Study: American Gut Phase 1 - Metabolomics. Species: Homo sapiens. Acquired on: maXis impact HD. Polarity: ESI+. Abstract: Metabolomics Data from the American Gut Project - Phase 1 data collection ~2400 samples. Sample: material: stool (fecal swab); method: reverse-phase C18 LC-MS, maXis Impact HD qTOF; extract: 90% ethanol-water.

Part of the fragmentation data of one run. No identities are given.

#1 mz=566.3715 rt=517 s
VERY STRONG (above 70% of base peak): 566.3701
STRONG (30-70%): 227.1990
MEDIUM (10-30%): 117.0916 / 165.0901 / 282.2796 / 299.3035 / 310.3074
WEAK (below 10%): 87.0427 / 99.0766 / 147.1140 / 168.0950 / 175.1291 / 199.1251 / 206.1262 / 228.2117 / 251.1451 / 283.2791 / 327.3359

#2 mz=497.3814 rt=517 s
VERY STRONG (above 70% of base peak): 494.5662 / 495.5646 / 497.3795
MEDIUM (10-30%): 87.0397 / 121.0125 / 142.0635 / 160.0712
WEAK (below 10%): 113.1204 / 124.1245 / 163.1496 / 179.1687 / 204.1308 / 281.1544 / 291.2260 / 430.4586 / 479.7971 / 491.5751 / 495.2409

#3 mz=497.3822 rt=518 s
VERY STRONG (above 70% of base peak): 494.5706
STRONG (30-70%): 495.5692 / 497.3800
MEDIUM (10-30%): 87.0428 / 98.9844
WEAK (below 10%): 90.0602 / 95.0882 / 107.0808 / 118.0929 / 131.0849 / 160.0769 / 175.1435 / 233.2241 / 320.3475 / 337.2243 / 385.8030 / 475.3997 / 495.2341

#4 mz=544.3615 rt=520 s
VERY STRONG (above 70% of base peak): 544.3596
MEDIUM (10-30%): 76.0733 / 81.0277 / 117.0913 / 175.1265 / 196.1552 / 227.1965 / 233.1745 / 299.2880 / 311.3134 / 371.2392 / 482.3041 / 498.8033 / 541.3674 / 542.3748
WEAK (below 10%): 163.1414 / 203.1236 / 213.9768

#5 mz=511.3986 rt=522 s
VERY STRONG (above 70% of base peak): 511.3999
STRONG (30-70%): 508.5405 / 509.5472
MEDIUM (10-30%): 227.1976
WEAK (below 10%): 85.0986 / 128.1396 / 171.0026 / 189.1607 / 227.2276 / 228.2099 / 246.1564 / 255.2270 / 284.2845 / 285.1573 / 378.7437 / 434.0155 / 482.8238 / 509.3721

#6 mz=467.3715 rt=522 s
VERY STRONG (above 70% of base peak): 467.3752
WEAK (below 10%): 101.0553 / 147.1171 / 201.1607 / 203.1757 / 214.2341 / 230.0957 / 253.1286 / 255.2284 / 267.0249 / 267.1382 / 279.8105 / 328.3004 / 405.3236 / 449.1900 / 453.3902 / 465.3160

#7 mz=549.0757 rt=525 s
VERY STRONG (above 70% of base peak): 227.1962
STRONG (30-70%): 175.1334 / 199.1705 / 228.2022 / 528.4366
MEDIUM (10-30%): 81.0693 / 99.0804 / 117.0868 / 157.1174 / 162.1417 / 200.1739 / 233.1681 / 291.2125 / 296.2512 / 311.2896 / 546.4424 / 547.3853 / 547.4667

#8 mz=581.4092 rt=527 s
VERY STRONG (above 70% of base peak): 165.0910
MEDIUM (10-30%): 561.4822 / 579.4246
WEAK (below 10%): 117.0930 / 133.0882 / 166.0944 / 179.1011 / 191.1823 / 209.1308 / 236.2379 / 275.2776 / 310.3093 / 358.2833 / 429.3698 / 497.2940 / 543.4794 / 553.4950 / 565.4583

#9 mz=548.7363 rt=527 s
VERY STRONG (above 70% of base peak): 117.0896
STRONG (30-70%): 175.1311 / 199.1681 / 233.1775 / 255.2325
MEDIUM (10-30%): 99.0804 / 118.0908 / 133.0993 / 146.1079 / 171.1366 / 204.1540 / 227.1968 / 237.7688 / 238.2541 / 272.9623 / 282.2818 / 311.2974 / 545.3577

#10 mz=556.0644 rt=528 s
VERY STRONG (above 70% of base peak): 553.4059
STRONG (30-70%): 554.4126
MEDIUM (10-30%): 117.0898
WEAK (below 10%): 175.1292 / 186.1238 / 195.1358 / 202.1345 / 215.1463 / 273.1903 / 291.2155 / 294.0465 / 302.1707 / 311.2194 / 313.1981 / 371.2428 / 523.4756 / 553.2690 / 553.3435

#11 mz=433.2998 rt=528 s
VERY STRONG (above 70% of base peak): 98.9824
STRONG (30-70%): 179.0000 / 433.2989
MEDIUM (10-30%): 164.9829 / 167.0682 / 431.3431
WEAK (below 10%): 81.0688 / 116.9906 / 165.0054 / 181.9736 / 195.9968 / 196.9780 / 198.9883 / 210.9848 / 214.9849 / 265.0757 / 278.1818 / 333.1729

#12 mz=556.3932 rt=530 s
VERY STRONG (above 70% of base peak): 117.0895
STRONG (30-70%): 175.1317 / 186.1234 / 554.4243
MEDIUM (10-30%): 87.0420 / 115.0740 / 177.1087 / 207.1134 / 227.1992 / 233.1756 / 291.2177 / 311.1901 / 331.2000 / 371.1149 / 447.2495 / 487.3068 / 553.4157 / 554.3661

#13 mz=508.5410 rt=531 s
VERY STRONG (above 70% of base peak): 508.5448
MEDIUM (10-30%): 256.2606
WEAK (below 10%): 211.2002 / 215.1740 / 227.1972 / 227.2251 / 254.2452 / 291.1542 / 301.8104 / 311.1690 / 398.9664 / 481.8164 / 487.4039 / 491.8909 / 493.3674 / 493.4770 / 505.3297 / 506.2323

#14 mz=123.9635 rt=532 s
VERY STRONG (above 70% of base peak): 123.9629
MEDIUM (10-30%): 83.0594

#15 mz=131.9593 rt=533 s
VERY STRONG (above 70% of base peak): 121.9632
STRONG (30-70%): 131.9611
MEDIUM (10-30%): 78.9975 / 86.0962
WEAK (below 10%): 118.9330

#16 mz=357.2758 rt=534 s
VERY STRONG (above 70% of base peak): 357.2772
MEDIUM (10-30%): 149.1297
WEAK (below 10%): 133.0963 / 135.1167 / 161.1297 / 173.1257 / 175.1463 / 217.2037 / 221.1532 / 249.1835 / 261.1800 / 263.2002 / 275.2099 / 286.2776 / 308.8993 / 310.3139 / 311.2728 / 355.2740

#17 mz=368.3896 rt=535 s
VERY STRONG (above 70% of base peak): 368.3846
MEDIUM (10-30%): 144.1354
WEAK (below 10%): 86.0575 / 114.0917 / 117.0553 / 117.0919 / 142.1150 / 157.0978 / 179.1784 / 183.1783 / 228.1263 / 256.2571 / 271.7831 / 331.3204 / 349.3488 / 351.0673 / 366.3758

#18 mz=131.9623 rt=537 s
VERY STRONG (above 70% of base peak): 121.9644
STRONG (30-70%): 131.9596
WEAK (below 10%): 78.9998 / 86.0985 / 94.9711

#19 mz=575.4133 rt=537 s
VERY STRONG (above 70% of base peak): 117.0901
STRONG (30-70%): 215.1454
MEDIUM (10-30%): 81.0303 / 157.1057 / 175.1336 / 186.1223 / 259.8537 / 291.2166 / 311.2941 / 352.2444 / 389.7669 / 407.3009 / 559.4572 / 572.4346 / 573.3537 / 575.4153
WEAK (below 10%): 155.1082 / 389.3453

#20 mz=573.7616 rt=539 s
VERY STRONG (above 70% of base peak): 117.0913 / 175.1327
MEDIUM (10-30%): 81.0292 / 99.0824 / 118.0905 / 186.1244 / 215.1488 / 233.1645 / 243.0738 / 251.2124 / 291.2153 / 291.7161 / 313.1879 / 316.2408 / 349.2579 / 417.3924 / 487.3172
WEAK (below 10%): 309.2104

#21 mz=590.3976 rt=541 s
VERY STRONG (above 70% of base peak): 590.4033
STRONG (30-70%): 117.0888 / 334.2401
MEDIUM (10-30%): 81.0285 / 87.0436 / 115.0738 / 175.1304 / 215.1503 / 248.1567 / 310.3112 / 419.2377 / 447.2949 / 587.5120 / 587.5504 / 588.3832 / 588.5527 / 588.8877
WEAK (below 10%): 320.2755

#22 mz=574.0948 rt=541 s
VERY STRONG (above 70% of base peak): 117.0913
STRONG (30-70%): 175.1318
MEDIUM (10-30%): 81.0287 / 99.0791 / 186.1166 / 227.2086 / 233.1708 / 244.1675 / 273.1902 / 389.2606 / 572.4180
WEAK (below 10%): 108.0843 / 282.7014 / 394.1677 / 487.3237 / 563.9021 / 571.7210 / 572.5211

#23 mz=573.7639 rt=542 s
VERY STRONG (above 70% of base peak): 117.0904
STRONG (30-70%): 81.0281 / 175.1310 / 186.1208 / 233.1742
MEDIUM (10-30%): 87.0416 / 108.0848 / 115.0776 / 146.1114 / 176.1337 / 215.1480 / 244.1691 / 302.2054 / 313.2029 / 433.8419 / 488.3311 / 505.3306 / 571.4017

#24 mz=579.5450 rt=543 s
VERY STRONG (above 70% of base peak): 175.1315 / 227.2028 / 282.2776 / 579.5515
STRONG (30-70%): 87.0402 / 108.0858 / 117.0905 / 244.1663 / 255.2335 / 281.2887 / 310.3019 / 324.2831 / 332.2335 / 352.2536 / 536.4681 / 549.4177 / 559.4812 / 577.4963

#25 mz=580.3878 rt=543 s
VERY STRONG (above 70% of base peak): 580.3826
STRONG (30-70%): 282.2769
MEDIUM (10-30%): 117.0834 / 157.1242 / 175.1309 / 186.1203 / 215.1443 / 244.1698 / 273.1894 / 310.3097 / 324.2885 / 578.4199
WEAK (below 10%): 262.2666 / 537.3988 / 562.5619 / 563.5575 / 577.4727 / 577.9154

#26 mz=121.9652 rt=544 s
VERY STRONG (above 70% of base peak): 121.9645

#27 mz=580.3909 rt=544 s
VERY STRONG (above 70% of base peak): 99.0796 / 186.1244 / 282.2807 / 325.3029
STRONG (30-70%): 81.0281 / 108.0878 / 139.1111 / 193.1952 / 199.1678 / 227.1958 / 233.1704 / 244.1653 / 291.2158 / 310.3052 / 324.2848 / 391.8945 / 561.4822 / 578.3604

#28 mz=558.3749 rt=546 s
VERY STRONG (above 70% of base peak): 558.3721
MEDIUM (10-30%): 87.0367 / 90.0239 / 124.0849 / 165.0809 / 327.3503 / 445.2864 / 479.4413 / 538.4907 / 556.2836 / 556.5193
WEAK (below 10%): 177.1084 / 232.2073 / 411.3083 / 503.3344 / 515.3127 / 537.4750 / 556.3875

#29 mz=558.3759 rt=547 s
VERY STRONG (above 70% of base peak): 558.3754
STRONG (30-70%): 124.0848
MEDIUM (10-30%): 98.9843 / 99.0745 / 110.0316 / 131.0876 / 165.0910 / 177.1015 / 271.2238 / 277.2868 / 299.2509 / 321.2323 / 358.2636 / 387.1736 / 510.3958 / 515.3162 / 541.4668 / 556.4017

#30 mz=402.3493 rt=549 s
VERY STRONG (above 70% of base peak): 402.3439
STRONG (30-70%): 137.0561 / 177.0912
MEDIUM (10-30%): 98.1021 / 138.0660 / 333.2729
WEAK (below 10%): 97.0981 / 118.8367 / 123.0754 / 124.0512 / 136.0550 / 159.0764 / 163.0717 / 191.1067 / 236.0661 / 400.1947 / 400.3057 / 400.4158

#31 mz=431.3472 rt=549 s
VERY STRONG (above 70% of base peak): 98.9827
STRONG (30-70%): 431.3527
MEDIUM (10-30%): 167.0698 / 429.2845 / 429.3243
WEAK (below 10%): 76.0405 / 83.0840 / 119.0843 / 149.0931 / 158.0867 / 161.0607 / 162.0658 / 165.0904 / 177.0880 / 203.1028 / 233.1523 / 348.1250 / 429.3690

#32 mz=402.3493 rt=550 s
VERY STRONG (above 70% of base peak): 402.3479
STRONG (30-70%): 137.0573 / 177.0878
MEDIUM (10-30%): 136.0521 / 138.0632
WEAK (below 10%): 125.0525 / 138.0409 / 150.0694 / 150.0970 / 151.0728 / 162.0681 / 163.0785 / 191.0986 / 192.1160 / 261.1851 / 262.1905 / 293.7806 / 373.3109

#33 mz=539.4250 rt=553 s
VERY STRONG (above 70% of base peak): 282.2792 / 539.4295
STRONG (30-70%): 537.5259
MEDIUM (10-30%): 142.0242 / 254.2473 / 283.2826 / 284.2939 / 299.3011 / 355.0768 / 536.6096 / 537.0425
WEAK (below 10%): 81.0663 / 173.0802 / 266.2775 / 281.0510 / 281.3174 / 305.2724 / 437.1844

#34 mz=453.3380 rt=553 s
VERY STRONG (above 70% of base peak): 187.0359
MEDIUM (10-30%): 98.9827 / 223.1595 / 321.3181 / 435.3479 / 439.0174 / 451.3626 / 451.4042
WEAK (below 10%): 240.1456 / 436.4142 / 440.3601 / 450.4984

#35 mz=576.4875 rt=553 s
VERY STRONG (above 70% of base peak): 227.2003
MEDIUM (10-30%): 199.1656 / 228.2049 / 283.2702 / 573.3555 / 573.3981
WEAK (below 10%): 122.0683 / 180.1835 / 206.1383 / 255.2349 / 257.2255 / 281.1123 / 281.2315 / 282.2712 / 417.2410 / 469.3202 / 574.3633 / 574.6741

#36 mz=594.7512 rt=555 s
VERY STRONG (above 70% of base peak): 117.0885
STRONG (30-70%): 87.0424 / 175.1306 / 186.1249 / 233.1752 / 310.3079
MEDIUM (10-30%): 81.0301 / 101.0976 / 108.0856 / 165.0886 / 204.1520 / 215.1417 / 273.1948 / 309.3322 / 311.2827 / 311.3147 / 447.2865 / 483.3536

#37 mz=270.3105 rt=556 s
VERY STRONG (above 70% of base peak): 149.0789 / 238.0572
STRONG (30-70%): 253.2352

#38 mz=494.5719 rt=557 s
VERY STRONG (above 70% of base peak): 494.5662
STRONG (30-70%): 98.9818
WEAK (below 10%): 146.1080 / 229.0454 / 251.0453 / 266.1624 / 267.1202 / 267.1709 / 270.3125 / 311.1717 / 328.8034 / 339.1351 / 363.7802 / 447.2272 / 448.1582 / 457.3546 / 475.3995 / 492.5473

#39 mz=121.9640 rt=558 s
VERY STRONG (above 70% of base peak): 121.9652
WEAK (below 10%): 80.9389 / 83.0553 / 103.9548

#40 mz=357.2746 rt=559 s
VERY STRONG (above 70% of base peak): 357.2775
MEDIUM (10-30%): 239.1777 / 261.1783 / 338.3386 / 355.2056 / 355.2881
WEAK (below 10%): 91.0499 / 133.1007 / 146.1022 / 180.9649 / 195.1355 / 211.1383 / 219.2099 / 221.1543 / 282.2776 / 321.3057 / 339.3066 / 355.3786

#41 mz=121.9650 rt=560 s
VERY STRONG (above 70% of base peak): 121.9646
WEAK (below 10%): 79.0518 / 103.9525

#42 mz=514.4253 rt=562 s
VERY STRONG (above 70% of base peak): 514.4260
MEDIUM (10-30%): 270.2823 / 511.5081 / 512.5089
WEAK (below 10%): 133.0854 / 138.0871 / 175.0903 / 190.8945 / 242.2514 / 249.2159 / 369.2119 / 412.2989 / 421.1960 / 435.3501 / 467.3572 / 469.3229 / 497.3942 / 512.3929

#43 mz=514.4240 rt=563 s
VERY STRONG (above 70% of base peak): 514.4263
MEDIUM (10-30%): 135.1161 / 283.2581 / 467.3758 / 469.3075 / 493.4890 / 512.5029
WEAK (below 10%): 89.0581 / 179.0692 / 242.2441 / 253.2468 / 350.1349 / 411.2733 / 431.3105 / 494.4955 / 495.4549 / 495.4954 / 512.3868

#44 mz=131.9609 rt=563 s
VERY STRONG (above 70% of base peak): 121.9647
STRONG (30-70%): 131.9587
MEDIUM (10-30%): 86.0947
WEAK (below 10%): 87.1009 / 121.9431

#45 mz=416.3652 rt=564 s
VERY STRONG (above 70% of base peak): 416.3675
STRONG (30-70%): 151.0733
MEDIUM (10-30%): 119.0875 / 177.0882 / 191.1073 / 229.2006
WEAK (below 10%): 91.0511 / 93.0680 / 95.0820 / 122.0696 / 137.0585 / 151.0498 / 153.0503 / 161.1349 / 201.1615 / 219.1701 / 274.1998 / 317.2531

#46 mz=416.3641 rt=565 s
VERY STRONG (above 70% of base peak): 416.3653
STRONG (30-70%): 151.0734
MEDIUM (10-30%): 119.0862 / 150.0674 / 152.0768 / 177.0905
WEAK (below 10%): 95.0814 / 109.0987 / 123.0778 / 149.0937 / 164.0847 / 176.0793 / 177.1249 / 191.1067 / 192.1096 / 205.1274 / 369.2385 / 372.9662

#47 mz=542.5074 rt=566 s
VERY STRONG (above 70% of base peak): 542.5133
STRONG (30-70%): 270.2776 / 524.5065 / 525.5074
MEDIUM (10-30%): 137.1343 / 163.1469 / 217.9539 / 249.9809 / 252.2713 / 265.9892 / 272.2635 / 471.3436 / 481.2790 / 517.2867 / 526.5021 / 540.3176 / 540.4295 / 540.5469

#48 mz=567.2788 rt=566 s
VERY STRONG (above 70% of base peak): 165.0902 / 282.2765 / 310.3102
STRONG (30-70%): 565.5690
MEDIUM (10-30%): 283.2784 / 299.3100 / 311.3163 / 327.3349 / 438.3464 / 565.4969
WEAK (below 10%): 144.0920 / 157.1150 / 166.0902 / 216.1749 / 281.2935 / 309.3207 / 310.7714 / 445.3973

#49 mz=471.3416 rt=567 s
VERY STRONG (above 70% of base peak): 468.3745 / 468.5473
STRONG (30-70%): 103.0758 / 104.9912 / 116.9923 / 190.0858 / 198.1495 / 214.2487 / 216.1469 / 379.3140 / 439.3267 / 468.4250 / 469.1984 / 469.4165
MEDIUM (10-30%): 341.2892 / 421.2729 / 466.5420 / 468.2647

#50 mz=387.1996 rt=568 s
VERY STRONG (above 70% of base peak): 387.1955
MEDIUM (10-30%): 295.1793 / 341.1938 / 385.2818 / 385.3260
WEAK (below 10%): 93.0678 / 134.9999 / 137.1353 / 139.1445 / 161.1293 / 178.1279 / 207.0312 / 267.1496 / 284.1570 / 338.3358 / 339.2967 / 362.1700 / 368.2765

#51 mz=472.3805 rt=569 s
VERY STRONG (above 70% of base peak): 472.3759
STRONG (30-70%): 188.0704 / 190.0831
MEDIUM (10-30%): 87.0270 / 98.9785 / 111.1066 / 115.9631 / 185.9701 / 188.0189 / 189.0769 / 192.0946 / 206.0788 / 215.0851 / 233.2279 / 402.4119 / 454.3640 / 469.4278 / 470.2326

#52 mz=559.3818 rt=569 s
VERY STRONG (above 70% of base peak): 559.3802
STRONG (30-70%): 538.5134 / 556.5369
MEDIUM (10-30%): 87.0454 / 205.1220 / 235.1593 / 284.2987 / 411.2663 / 513.3466 / 539.5169 / 556.4321 / 557.3900 / 557.5306 / 557.8569
WEAK (below 10%): 124.0919 / 137.1291 / 177.1232 / 458.2930

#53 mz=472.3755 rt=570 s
VERY STRONG (above 70% of base peak): 472.3810
STRONG (30-70%): 98.9836 / 188.0694 / 190.0802
MEDIUM (10-30%): 89.0209 / 191.0889 / 203.0213 / 244.1145 / 303.2220 / 304.9827 / 334.2470 / 435.3618 / 454.3647 / 455.3752 / 469.5679
WEAK (below 10%): 252.2693

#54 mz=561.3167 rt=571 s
VERY STRONG (above 70% of base peak): 559.3810
MEDIUM (10-30%): 282.2792 / 310.3109 / 559.3340 / 559.5092
WEAK (below 10%): 89.0574 / 118.0848 / 173.0283 / 258.1698 / 284.3066 / 299.2644 / 299.2969 / 304.0293 / 359.2290 / 411.2639 / 470.2856 / 516.3032 / 544.5332

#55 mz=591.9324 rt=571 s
VERY STRONG (above 70% of base peak): 588.5526
STRONG (30-70%): 588.8950 / 589.3723 / 589.4429 / 591.9326
MEDIUM (10-30%): 165.0847 / 177.1154 / 197.0632 / 228.1987 / 254.9839 / 255.2275 / 261.1020 / 265.2424 / 310.3016 / 340.2961 / 487.1901 / 541.9684 / 590.4234

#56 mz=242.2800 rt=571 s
VERY STRONG (above 70% of base peak): 85.0996
MEDIUM (10-30%): 105.0474 / 142.8398 / 198.2258 / 233.8905

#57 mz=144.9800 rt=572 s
VERY STRONG (above 70% of base peak): 121.9645
STRONG (30-70%): 131.9599 / 144.9807
WEAK (below 10%): 122.9666 / 123.9633 / 133.9589

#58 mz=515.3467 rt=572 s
VERY STRONG (above 70% of base peak): 513.5083
STRONG (30-70%): 98.9821 / 133.0858 / 153.1250 / 226.9625 / 355.1968 / 469.3091 / 512.3738
MEDIUM (10-30%): 85.1018 / 170.0869 / 241.1561 / 263.0844 / 371.2329 / 381.7916 / 463.3531 / 467.8247 / 479.3151 / 512.9858

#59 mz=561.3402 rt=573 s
VERY STRONG (above 70% of base peak): 559.3804
MEDIUM (10-30%): 282.2741 / 309.3243 / 310.3084 / 558.4769 / 559.5161
WEAK (below 10%): 117.0910 / 125.0714 / 158.1302 / 305.2462 / 321.0898 / 514.9666 / 521.2516 / 525.7280 / 538.6558 / 559.2901 / 559.4682 / 559.5992

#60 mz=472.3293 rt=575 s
VERY STRONG (above 70% of base peak): 98.9807 / 472.3299
STRONG (30-70%): 109.0979 / 129.0871 / 133.0811 / 208.0885 / 262.9829 / 298.2720 / 428.2267 / 428.2961 / 453.4072 / 469.3382 / 469.4073 / 469.4418 / 470.2091 / 470.4120
MEDIUM (10-30%): 419.2561
